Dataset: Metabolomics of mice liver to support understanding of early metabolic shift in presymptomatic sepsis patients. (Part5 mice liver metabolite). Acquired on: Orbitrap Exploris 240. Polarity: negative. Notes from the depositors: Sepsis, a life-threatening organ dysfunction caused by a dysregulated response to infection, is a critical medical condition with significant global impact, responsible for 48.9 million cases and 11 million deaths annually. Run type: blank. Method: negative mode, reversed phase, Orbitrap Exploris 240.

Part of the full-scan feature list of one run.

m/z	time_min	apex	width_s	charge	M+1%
468.816	13.35	3.8e4	12	-	-
173.876	13.35	3.7e4	6	-	-
463.889	13.35	3.6e4	3	-	-
327.906	13.35	3.4e4	7	-	-
357.922	13.37	4.9e4	7	-	-
244.884	13.37	4.4e4	41	-	-
168.836	13.37	3.5e4	12	-	-
556.719	13.37	3.5e4	11	-	-
591.762	13.37	3.4e4	9	-	-
539.825	13.37	2.6e4	11	-	-
388.889	13.37	2.5e4	7	-	-
103.920	13.38	1.1e5	3	-	-
207.931	13.38	1.0e5	3	-	-
527.808	13.38	9.8e4	3	-	-
262.858	13.38	9.6e4	3	-	-
660.709	13.38	8.7e4	5	-	-
89.941	13.38	8.2e4	5	-	-
87.925	13.38	7.9e4	5	-	-
223.951	13.38	7.5e4	3	-	-
176.949	13.38	7.2e4	5	-	-
678.795	13.38	6.9e4	5	-	-
550.799	13.38	5.8e4	18	-	-
418.846	13.38	5.8e4	62	-	-
251.915	13.38	5.8e4	54	-	-
124.891	13.38	5.6e4	31	-	-
482.811	13.38	5.6e4	6	-	-
191.936	13.38	4.9e4	6	-	-
342.825	13.38	4.7e4	13	-	-
263.866	13.38	4.6e4	49	-	-
611.717	13.38	4.6e4	32	-	-
114.949	13.38	4.5e4	7	-	-
306.924	13.38	4.4e4	26	-	-
251.938	13.38	4.2e4	35	-	-
437.814	13.38	3.8e4	9	-	-
230.905	13.38	3.6e4	14	-	-
131.935	13.38	3.4e4	14	-	-
167.924	13.38	3.0e4	3	-	-
321.872	13.38	2.8e4	4	-	-
208.977	13.38	2.6e4	5	-	-
372.901	13.39	4.2e4	24	-	-
318.798	13.39	3.1e4	14	-	-
174.961	13.40	2.9e4	8	-	-
624.755	13.41	3.9e4	18	-	-
231.871	13.41	3.4e4	38	-	-
119.033	13.41	2.9e4	5	-	-
285.853	13.42	4.2e4	71	-	-
290.890	13.42	3.6e4	16	-	-
319.890	13.42	2.7e4	7	-	-
335.881	13.42	2.5e4	6	-	-
385.163	13.42	2.4e4	9	-	-
136.892	13.43	4.9e4	5	-	-
259.872	13.43	4.1e4	7	-	-
182.902	13.43	3.9e4	36	-	-
218.952	13.43	3.9e4	18	-	-
284.878	13.43	3.6e4	8	-	-
544.819	13.43	3.5e4	5	-	-
246.908	13.43	3.2e4	7	-	-
219.846	13.44	4.5e4	46	-	-
672.780	13.44	3.5e4	14	-	-
186.934	13.44	3.5e4	31	-	-
594.838	13.44	3.4e4	13	-	-
525.771	13.44	2.9e4	17	-	-
257.906	13.44	2.8e4	8	-	-
147.942	13.44	2.7e4	11	-	-
251.852	13.44	2.5e4	5	-	-
187.889	13.45	4.5e4	34	-	-
224.909	13.45	3.7e4	7	-	-
206.855	13.45	3.4e4	11	-	-
130.940	13.45	2.7e4	5	-	-
426.829	13.46	4.0e4	10	-	-
330.827	13.46	3.3e4	5	-	-
325.907	13.48	3.6e4	16	-	-
199.851	13.48	3.5e4	5	-	-
455.786	13.48	3.4e4	16	-	-
294.880	13.48	3.3e4	10	-	-
147.939	13.48	2.6e4	5	-	-
464.803	13.49	3.8e4	5	-	-
433.872	13.49	3.6e4	12	-	-
166.994	13.49	3.4e4	9	-	-
100.953	13.49	2.9e4	5	-	-
463.890	13.49	2.5e4	7	-	-
669.750	13.50	3.3e4	10	-	-
462.878	13.51	6.2e4	7	-	-
349.867	13.51	4.7e4	105	-	-
155.897	13.51	3.2e4	8	-	-
204.897	13.51	2.6e4	5	-	-
132.960	13.51	2.4e4	5	-	-
420.789	13.51	2.2e4	6	-	-
193.839	13.52	4.1e4	24	-	-
333.864	13.52	3.9e4	7	-	-
202.929	13.52	3.4e4	10	-	-
450.841	13.52	3.1e4	4	-	-
398.887	13.53	3.1e4	9	-	-
493.819	13.53	2.6e4	13	-	-
204.018	13.54	4.9e4	81	-	-
187.873	13.54	2.6e4	9	-	-
384.874	13.55	4.6e4	29	-	-
210.867	13.55	4.4e4	14	-	-
178.904	13.55	3.5e4	14	-	-
441.836	13.55	2.8e4	7	-	-
